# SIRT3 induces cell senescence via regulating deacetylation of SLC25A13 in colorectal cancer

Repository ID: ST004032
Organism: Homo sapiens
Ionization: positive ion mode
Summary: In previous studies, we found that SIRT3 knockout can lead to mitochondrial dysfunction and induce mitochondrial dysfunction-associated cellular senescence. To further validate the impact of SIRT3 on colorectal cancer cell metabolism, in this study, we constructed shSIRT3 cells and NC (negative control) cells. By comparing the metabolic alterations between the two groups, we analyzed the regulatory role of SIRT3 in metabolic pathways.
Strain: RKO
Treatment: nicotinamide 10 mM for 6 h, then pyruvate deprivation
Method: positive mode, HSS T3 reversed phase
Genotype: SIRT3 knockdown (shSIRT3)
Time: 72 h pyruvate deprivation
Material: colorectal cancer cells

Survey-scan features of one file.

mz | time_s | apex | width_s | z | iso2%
257.112 | 485 | 5.9e5 | 4 | - | -
188.091 | 485 | 5.8e5 | 7 | - | -
422.120 | 485 | 5.5e5 | 6 | - | -
451.146 | 485 | 5.3e5 | 4 | - | -
390.185 | 485 | 5.0e5 | 3 | - | -
154.060 | 486 | 4.6e6 | 3 | - | -
384.113 | 486 | 3.6e6 | 3 | - | -
112.050 | 486 | 3.1e6 | 4 | - | -
384.770 | 486 | 2.1e6 | 4 | 2 | -
220.081 | 486 | 1.9e6 | 3 | - | -
204.122 | 486 | 1.9e6 | 6 | - | -
158.080 | 486 | 1.8e6 | 9 | - | -
81.034 | 486 | 1.7e6 | 4 | - | -
204.086 | 486 | 1.6e6 | 3 | - | -
219.133 | 486 | 1.3e6 | 4 | - | -
140.070 | 486 | 1.2e6 | 11 | - | -
267.107 | 486 | 1.1e6 | 3 | - | -
483.119 | 486 | 9.2e5 | 4 | - | -
264.100 | 486 | 8.9e5 | 6 | - | -
158.117 | 486 | 8.4e5 | 7 | - | -
449.222 | 486 | 7.5e5 | 3 | - | -
320.125 | 486 | 6.0e5 | 6 | - | -
311.122 | 486 | 5.9e5 | 6 | - | -
491.142 | 486 | 5.7e5 | 5 | - | -
100.510 | 486 | 5.3e5 | 16 | - | -
167.083 | 487 | 4.4e6 | 3 | - | -
95.049 | 487 | 4.3e6 | 3 | - | -
82.065 | 487 | 3.3e6 | 184 | - | -
93.070 | 487 | 3.1e6 | 3 | - | -
77.039 | 487 | 2.8e6 | 3 | - | -
328.137 | 487 | 2.5e6 | 4 | - | -
79.054 | 487 | 2.2e6 | 3 | - | -
121.078 | 487 | 2.2e6 | 3 | - | -
119.073 | 487 | 2.0e6 | 3 | - | -
121.064 | 487 | 1.9e6 | 220 | - | -
117.054 | 487 | 1.8e6 | 5 | - | -
221.169 | 487 | 1.5e6 | 6 | - | -
336.154 | 487 | 1.5e6 | 4 | - | -
105.070 | 487 | 1.4e6 | 3 | - | -
440.113 | 487 | 1.4e6 | 3 | - | -
344.180 | 487 | 1.3e6 | 5 | - | -
310.127 | 487 | 1.1e6 | 3 | - | -
215.047 | 487 | 8.5e5 | 3 | - | -
180.065 | 487 | 8.1e5 | 10 | - | -
132.065 | 487 | 3.8e5 | 114 | - | -
1031.446 | 487 | 4.7e6 | 3 | 1 | -
578.300 | 487 | 3.0e6 | 4 | - | -
404.110 | 487 | 2.8e6 | 3 | - | -
192.137 | 487 | 2.3e6 | 3 | - | -
454.153 | 487 | 2.0e6 | 4 | - | -
542.683 | 487 | 1.9e6 | 3 | 2 | -
318.164 | 487 | 1.7e6 | 12 | - | -
246.096 | 487 | 1.2e6 | 3 | - | -
201.122 | 487 | 1.2e6 | 6 | - | -
293.114 | 487 | 1.1e6 | 3 | - | -
99.531 | 487 | 9.8e5 | 105 | - | -
465.108 | 487 | 9.1e5 | 3 | - | -
305.169 | 487 | 6.3e5 | 7 | - | -
274.091 | 488 | 4.8e6 | 4 | - | -
585.371 | 488 | 4.0e6 | 4 | 1 | -
267.096 | 488 | 3.2e6 | 3 | - | -
740.352 | 488 | 3.1e6 | 5 | 1 | -
470.720 | 488 | 2.8e6 | 3 | 2 | -
584.202 | 488 | 2.6e6 | 3 | - | -
360.200 | 488 | 2.0e6 | 4 | - | -
187.143 | 488 | 1.9e6 | 3 | - | -
263.683 | 488 | 1.9e6 | 5 | - | -
224.080 | 488 | 1.9e6 | 3 | - | -
419.121 | 488 | 1.7e6 | 3 | - | -
203.138 | 488 | 1.6e6 | 5 | - | -
242.174 | 488 | 1.6e6 | 4 | - | -
120.044 | 488 | 1.6e6 | 3 | - | -
346.221 | 488 | 1.6e6 | 5 | - | -
507.263 | 488 | 1.5e6 | 3 | - | -
712.359 | 488 | 1.4e6 | 3 | - | -
233.148 | 488 | 1.4e6 | 5 | - | -
669.315 | 488 | 1.2e6 | 4 | - | -
475.147 | 488 | 1.1e6 | 5 | - | -
228.086 | 488 | 1.1e6 | 3 | - | -
330.200 | 488 | 1.1e6 | 6 | - | -
180.135 | 488 | 1.0e6 | 3 | - | -
358.195 | 488 | 9.1e5 | 5 | - | -
258.661 | 488 | 6.8e5 | 3 | - | -
333.164 | 488 | 6.8e5 | 5 | - | -
248.112 | 488 | 4.7e5 | 5 | - | -
601.331 | 488 | 3.9e5 | 4 | - | -
195.122 | 489 | 4.5e6 | 3 | - | -
480.708 | 489 | 3.9e6 | 3 | 2 | -
189.122 | 489 | 2.3e6 | 4 | - | -
434.778 | 489 | 2.0e6 | 4 | - | -
710.217 | 489 | 2.0e6 | 3 | - | -
217.104 | 489 | 1.9e6 | 3 | - | -
252.089 | 489 | 1.9e6 | 3 | - | -
279.685 | 489 | 1.8e6 | 3 | - | -
594.103 | 489 | 1.4e6 | 3 | - | -
258.169 | 489 | 1.4e6 | 3 | - | -
620.070 | 489 | 1.3e6 | 4 | - | -
190.052 | 489 | 1.2e6 | 3 | - | -
237.122 | 489 | 1.1e6 | 5 | - | -
828.417 | 489 | 1.1e6 | 3 | - | -
379.142 | 489 | 1.0e6 | 6 | - | -
708.650 | 489 | 9.6e5 | 4 | - | -
344.580 | 489 | 8.5e5 | 5 | - | -
234.078 | 489 | 7.0e5 | 7 | - | -
316.149 | 489 | 6.7e5 | 3 | - | -
334.159 | 489 | 6.2e5 | 3 | - | -
169.096 | 489 | 5.3e5 | 11 | - | -
236.094 | 490 | 4.0e6 | 4 | - | -
706.365 | 490 | 2.8e6 | 3 | - | -
112.076 | 490 | 2.8e6 | 4 | - | -
618.070 | 490 | 2.4e6 | 3 | - | -
271.176 | 490 | 2.1e6 | 4 | - | -
823.590 | 490 | 1.6e6 | 5 | 3 | -
275.159 | 490 | 1.4e6 | 6 | - | -
823.424 | 490 | 1.2e6 | 3 | 2 | -
136.112 | 490 | 1.0e6 | 6 | - | -
705.792 | 490 | 9.7e5 | 3 | - | -
362.154 | 490 | 9.0e5 | 10 | - | -
273.107 | 490 | 7.4e5 | 3 | - | -
406.126 | 490 | 7.0e5 | 7 | - | -
246.144 | 490 | 5.9e5 | 7 | - | -
357.211 | 490 | 4.0e5 | 10 | - | -
156.101 | 490 | 3.5e5 | 5 | - | -
125.071 | 490 | 3.2e5 | 13 | - | -
136.061 | 491 | 4.8e6 | 5 | - | -
229.154 | 491 | 4.2e6 | 5 | 1 | -
184.096 | 491 | 3.0e6 | 5 | - | -
394.162 | 491 | 2.7e6 | 3 | - | -
146.117 | 491 | 2.7e6 | 4 | - | -
461.208 | 491 | 2.3e6 | 3 | - | -
376.169 | 491 | 1.4e6 | 4 | - | -
281.098 | 491 | 1.4e6 | 4 | - | -
492.138 | 491 | 1.2e6 | 3 | - | -
708.220 | 491 | 1.1e6 | 4 | - | -
348.175 | 491 | 1.0e6 | 4 | - | -
319.033 | 491 | 9.8e5 | 3 | - | -
619.944 | 491 | 9.6e5 | 4 | - | -
315.202 | 491 | 9.5e5 | 6 | - | -
288.938 | 491 | 8.1e5 | 4 | - | -
221.114 | 491 | 7.1e5 | 3 | - | -
304.863 | 491 | 6.6e5 | 6 | - | -
322.192 | 491 | 6.5e5 | 3 | - | -
274.175 | 491 | 3.0e5 | 6 | - | -
323.526 | 492 | 4.5e6 | 4 | 3 | -
100.076 | 492 | 2.0e6 | 12 | - | -
390.185 | 492 | 1.1e6 | 4 | - | -
332.180 | 492 | 8.4e5 | 5 | - | -
281.148 | 492 | 6.6e5 | 7 | - | -
338.133 | 492 | 4.3e5 | 11 | - | -
83.061 | 493 | 4.5e6 | 10 | - | -
239.148 | 493 | 3.8e6 | 4 | - | -
343.197 | 493 | 3.2e6 | 4 | 2 | -
294.860 | 493 | 3.1e6 | 4 | 3 | -
264.093 | 493 | 2.5e6 | 4 | 2 | -
505.157 | 493 | 1.7e6 | 4 | - | -
256.174 | 493 | 1.5e6 | 4 | - | -
292.191 | 493 | 1.3e6 | 4 | - | -
441.786 | 493 | 1.3e6 | 4 | - | -
685.386 | 493 | 9.2e5 | 4 | - | -
388.914 | 493 | 8.7e5 | 4 | 3 | -
253.082 | 493 | 8.0e5 | 4 | - | -
178.133 | 493 | 7.8e5 | 4 | - | -
292.441 | 493 | 7.7e5 | 4 | - | -
306.110 | 493 | 7.6e5 | 4 | - | -
280.128 | 493 | 5.6e5 | 4 | - | -
276.179 | 493 | 4.5e5 | 4 | - | -
316.185 | 493 | 3.8e5 | 4 | - | -
160.107 | 493 | 3.5e5 | 28 | - | -
286.175 | 494 | 2.9e6 | 5 | 1 | -
304.131 | 494 | 2.2e6 | 5 | - | -
402.210 | 494 | 2.2e6 | 4 | - | -
231.169 | 494 | 1.9e6 | 8 | - | -
599.387 | 494 | 1.6e6 | 5 | 1 | -
295.127 | 494 | 1.5e6 | 5 | - | -
254.641 | 494 | 1.4e6 | 4 | - | -
376.149 | 494 | 1.3e6 | 3 | - | -
280.185 | 494 | 1.2e6 | 7 | - | -
304.149 | 494 | 1.0e6 | 5 | - | -
245.058 | 494 | 6.1e5 | 10 | - | -
367.148 | 494 | 5.9e5 | 7 | - | -
454.264 | 494 | 5.3e5 | 4 | - | -
126.091 | 494 | 5.2e5 | 5 | - | -
146.961 | 494 | 4.2e5 | 18 | - | -
129.065 | 494 | 2.8e5 | 119 | - | -
337.138 | 494 | 3.9e6 | 5 | - | -
222.111 | 494 | 3.7e6 | 5 | - | -
246.126 | 494 | 2.6e6 | 4 | - | -
172.132 | 494 | 2.3e6 | 6 | - | -
328.198 | 494 | 1.7e6 | 4 | 3 | -
262.200 | 494 | 1.4e6 | 4 | - | -
143.072 | 494 | 1.2e6 | 4 | - | -
176.037 | 494 | 1.2e6 | 4 | - | -
206.094 | 494 | 1.1e6 | 4 | - | -
90.526 | 494 | 9.9e5 | 102 | - | -
495.254 | 494 | 8.8e5 | 5 | - | -
289.093 | 494 | 8.1e5 | 5 | - | -
446.236 | 494 | 7.6e5 | 4 | - | -
142.065 | 494 | 7.2e5 | 4 | - | -
216.086 | 494 | 6.9e5 | 5 | - | -
226.070 | 494 | 6.8e5 | 6 | - | -
260.090 | 494 | 6.0e5 | 7 | - | -
388.115 | 494 | 5.6e5 | 6 | - | -
420.141 | 494 | 5.3e5 | 5 | - | -
365.210 | 494 | 5.2e5 | 6 | - | -
577.178 | 494 | 4.9e5 | 5 | - | -
290.085 | 494 | 4.6e5 | 5 | - | -
197.128 | 494 | 4.5e5 | 7 | - | -
491.793 | 494 | 4.5e5 | 5 | - | -
410.154 | 494 | 3.8e5 | 5 | - | -
415.217 | 494 | 3.4e5 | 8 | - | -
145.122 | 494 | 2.9e5 | 31 | - | -
132.080 | 495 | 4.0e6 | 4 | - | -
170.080 | 495 | 3.2e6 | 5 | - | -
422.121 | 495 | 2.9e6 | 4 | 1 | -
170.059 | 495 | 2.2e6 | 4 | - | -
409.185 | 495 | 2.0e6 | 4 | - | -
278.184 | 495 | 1.9e6 | 4 | - | -
130.065 | 495 | 1.8e6 | 4 | - | -
160.075 | 495 | 1.7e6 | 4 | - | -
176.073 | 495 | 1.3e6 | 6 | - | -
244.153 | 495 | 1.3e6 | 3 | - | -
244.080 | 495 | 1.2e6 | 4 | - | -
417.103 | 495 | 1.2e6 | 4 | - | -
238.106 | 495 | 1.1e6 | 12 | - | -
142.086 | 495 | 1.0e6 | 6 | - | -
326.206 | 495 | 1.0e6 | 6 | - | -
147.063 | 495 | 9.4e5 | 4 | - | -
115.054 | 495 | 8.2e5 | 4 | - | -
203.081 | 495 | 6.7e5 | 5 | - | -
258.112 | 495 | 6.0e5 | 5 | - | -
307.131 | 495 | 6.0e5 | 5 | - | -
301.174 | 495 | 5.5e5 | 6 | - | -
221.091 | 495 | 4.5e5 | 4 | - | -
352.148 | 495 | 3.2e5 | 5 | - | -
81.521 | 495 | 3.2e5 | 4 | - | -
125.059 | 495 | 2.6e5 | 41 | - | -
505.248 | 496 | 2.2e6 | 6 | 1 | -
283.174 | 496 | 1.8e6 | 4 | - | -
333.073 | 496 | 8.4e5 | 4 | - | -
305.155 | 496 | 8.2e5 | 6 | - | -
306.602 | 496 | 8.2e5 | 6 | - | -
222.148 | 496 | 7.1e5 | 4 | - | -
383.227 | 496 | 6.5e5 | 5 | - | -
274.163 | 496 | 6.0e5 | 4 | - | -
295.164 | 496 | 5.4e5 | 8 | - | -
320.589 | 496 | 4.1e5 | 4 | - | -
174.075 | 496 | 4.1e5 | 12 | - | -
360.211 | 496 | 3.3e5 | 5 | - | -
519.173 | 496 | 3.0e5 | 5 | - | -
123.116 | 496 | 3.0e5 | 20 | - | -
289.174 | 496 | 2.9e5 | 4 | - | -
350.205 | 497 | 3.8e6 | 5 | 2 | -
179.036 | 497 | 1.4e6 | 4 | - | -
699.403 | 497 | 1.0e6 | 4 | - | -
211.107 | 497 | 4.7e5 | 4 | - | -
339.153 | 497 | 4.0e5 | 6 | - | -
328.221 | 497 | 3.1e5 | 8 | - | -
180.101 | 497 | 2.9e5 | 4 | - | -
335.104 | 498 | 2.8e6 | 4 | - | -
320.159 | 498 | 1.1e6 | 5 | - | -
130.966 | 498 | 8.9e5 | 74 | - | -
150.127 | 498 | 6.1e5 | 8 | - | -
161.107 | 498 | 5.9e5 | 4 | - | -
110.522 | 498 | 4.1e5 | 8 | - | -
279.045 | 498 | 4.0e5 | 4 | - | -
265.110 | 498 | 3.1e5 | 4 | - | -
614.287 | 499 | 3.9e6 | 5 | 2 | -
289.120 | 499 | 1.6e6 | 6 | 1 | -
344.226 | 499 | 1.5e6 | 5 | - | -
155.154 | 499 | 1.4e6 | 4 | - | -
172.060 | 499 | 1.2e6 | 5 | - | -
309.143 | 499 | 9.9e5 | 6 | - | -
274.091 | 499 | 6.7e5 | 6 | - | -
292.101 | 499 | 5.9e5 | 6 | - | -
265.153 | 499 | 5.3e5 | 7 | - | -
327.200 | 499 | 5.0e5 | 4 | - | -
292.131 | 499 | 4.7e5 | 5 | - | -
228.122 | 499 | 4.5e5 | 6 | - | -
115.075 | 499 | 3.9e5 | 48 | - | -
227.138 | 499 | 3.8e5 | 10 | - | -
640.742 | 499 | 2.9e5 | 5 | - | -
389.123 | 500 | 2.2e6 | 5 | 2 | -
296.092 | 500 | 1.9e6 | 5 | 2 | -
459.127 | 500 | 1.9e6 | 5 | - | -
275.047 | 500 | 1.6e6 | 4 | - | -
320.122 | 500 | 1.2e6 | 4 | - | -
332.870 | 500 | 9.8e5 | 5 | 3 | -
346.196 | 500 | 8.0e5 | 6 | - | -
236.127 | 500 | 6.5e5 | 4 | - | -
251.047 | 500 | 6.2e5 | 4 | - | -
691.323 | 500 | 4.4e5 | 5 | - | -
385.243 | 500 | 4.1e5 | 4 | - | -
130.159 | 501 | 1.5e6 | 5 | - | -
233.058 | 501 | 9.0e5 | 6 | - | -
272.184 | 501 | 6.4e5 | 4 | - | -
245.185 | 502 | 1.5e6 | 8 | 1 | -
464.167 | 502 | 8.2e5 | 6 | - | -
278.101 | 502 | 6.5e5 | 4 | - | -
142.049 | 502 | 6.3e5 | 7 | - | -
143.106 | 502 | 4.5e5 | 10 | - | -
206.047 | 502 | 4.0e5 | 4 | - | -
379.207 | 502 | 3.0e5 | 4 | - | -
261.126 | 503 | 2.4e6 | 5 | - | -
301.118 | 503 | 1.8e6 | 5 | - | -
388.252 | 503 | 7.6e5 | 4 | - | -
102.037 | 503 | 3.9e5 | 4 | - | -
374.227 | 503 | 3.9e5 | 6 | - | -
194.047 | 504 | 1.5e6 | 4 | - | -
262.110 | 504 | 6.3e5 | 4 | - | -
232.080 | 504 | 5.8e5 | 8 | - | -
275.159 | 504 | 5.7e5 | 6 | - | -
224.091 | 504 | 5.2e5 | 4 | - | -
110.522 | 504 | 3.9e5 | 5 | - | -
287.068 | 504 | 3.6e5 | 6 | - | -
229.063 | 504 | 3.6e5 | 4 | - | -
216.029 | 504 | 3.5e5 | 4 | - | -
182.080 | 504 | 3.0e5 | 26 | - | -
332.180 | 504 | 2.9e5 | 5 | - | -
156.101 | 504 | 2.7e5 | 18 | - | -
457.110 | 505 | 2.8e6 | 6 | 1 | -
211.143 | 505 | 9.0e5 | 5 | - | -
307.131 | 505 | 6.0e5 | 6 | - | -
406.162 | 505 | 5.4e5 | 5 | - | -
399.126 | 505 | 5.1e5 | 4 | - | -
416.131 | 505 | 5.0e5 | 5 | - | -
249.156 | 505 | 4.5e5 | 4 | - | -
230.101 | 505 | 2.9e5 | 9 | - | -
117.102 | 505 | 2.8e5 | 4 | - | -
283.262 | 505 | 2.7e5 | 121 | - | -
149.026 | 506 | 2.9e6 | 5 | - | -
253.125 | 506 | 1.2e6 | 4 | - | -
318.143 | 506 | 1.0e6 | 7 | - | -
432.278 | 506 | 6.8e5 | 3 | - | -
333.164 | 506 | 5.8e5 | 5 | - | -
167.036 | 506 | 5.8e5 | 4 | - | -
303.190 | 506 | 3.8e5 | 11 | - | -
308.051 | 506 | 3.8e5 | 5 | - | -
276.106 | 506 | 3.4e5 | 8 | - | -
244.080 | 507 | 3.2e6 | 4 | - | -
404.110 | 507 | 1.5e6 | 5 | - | -
160.096 | 507 | 1.4e6 | 5 | - | -
357.213 | 507 | 1.2e6 | 4 | - | -
226.070 | 507 | 1.2e6 | 5 | - | -
460.252 | 507 | 6.9e5 | 5 | - | -
295.127 | 507 | 5.4e5 | 4 | - | -
449.204 | 508 | 4.9e5 | 4 | - | -
651.048 | 508 | 4.3e5 | 7 | - | -
386.155 | 508 | 3.8e5 | 6 | - | -
434.121 | 508 | 3.3e5 | 4 | - | -
846.060 | 508 | 3.2e5 | 7 | - | -
150.058 | 509 | 1.2e6 | 5 | - | -
428.202 | 509 | 1.2e6 | 5 | - | -
779.514 | 509 | 1.1e6 | 9 | - | -
779.605 | 509 | 9.9e5 | 9 | - | -
216.086 | 509 | 9.9e5 | 7 | - | -
857.365 | 509 | 7.5e5 | 6 | - | -
705.052 | 509 | 7.4e5 | 8 | 3 | -
779.423 | 509 | 7.4e5 | 10 | - | -
659.898 | 509 | 6.2e5 | 8 | - | -
705.135 | 509 | 6.0e5 | 12 | - | -
479.178 | 509 | 5.8e5 | 5 | - | -
659.666 | 509 | 5.6e5 | 10 | - | -
133.031 | 509 | 5.5e5 | 4 | - | -
714.973 | 509 | 5.1e5 | 12 | - | -
651.126 | 509 | 5.1e5 | 9 | - | -
704.969 | 509 | 4.9e5 | 7 | - | -
660.052 | 509 | 4.6e5 | 5 | - | -
779.971 | 509 | 3.4e5 | 10 | - | -
320.698 | 509 | 2.9e5 | 16 | - | -
230.045 | 510 | 1.7e6 | 6 | - | -
714.722 | 510 | 1.2e6 | 8 | - | -
279.169 | 510 | 1.0e6 | 6 | 1 | -
779.696 | 510 | 7.6e5 | 9 | - | -
857.565 | 510 | 7.5e5 | 5 | - | -
769.238 | 510 | 7.3e5 | 6 | - | -
659.744 | 510 | 7.3e5 | 13 | - | -
714.471 | 510 | 7.2e5 | 4 | 3 | -
779.332 | 510 | 6.7e5 | 9 | - | -
769.147 | 510 | 6.5e5 | 8 | - | -
769.055 | 510 | 6.5e5 | 5 | - | -
190.052 | 510 | 6.3e5 | 5 | - | -
857.265 | 510 | 5.7e5 | 7 | - | -
167.081 | 510 | 5.3e5 | 6 | - | -
779.878 | 510 | 5.2e5 | 6 | - | -
650.972 | 510 | 5.1e5 | 8 | - | -
198.075 | 510 | 4.9e5 | 8 | - | -
846.160 | 510 | 4.9e5 | 9 | - | -
714.889 | 510 | 4.5e5 | 30 | - | -
341.115 | 510 | 4.2e5 | 7 | - | -
309.143 | 510 | 4.1e5 | 4 | - | -
476.304 | 510 | 3.8e5 | 4 | - | -
360.211 | 510 | 3.6e5 | 10 | - | -
845.960 | 510 | 3.6e5 | 12 | - | -
769.420 | 510 | 3.5e5 | 14 | - | -
166.053 | 510 | 3.4e5 | 6 | - | -
857.164 | 510 | 3.2e5 | 8 | 2 | -
952.406 | 510 | 3.0e5 | 12 | 3 | -
768.964 | 510 | 3.0e5 | 14 | - | -
420.724 | 510 | 2.2e6 | 4 | 2 | -
190.089 | 510 | 1.7e6 | 5 | - | -
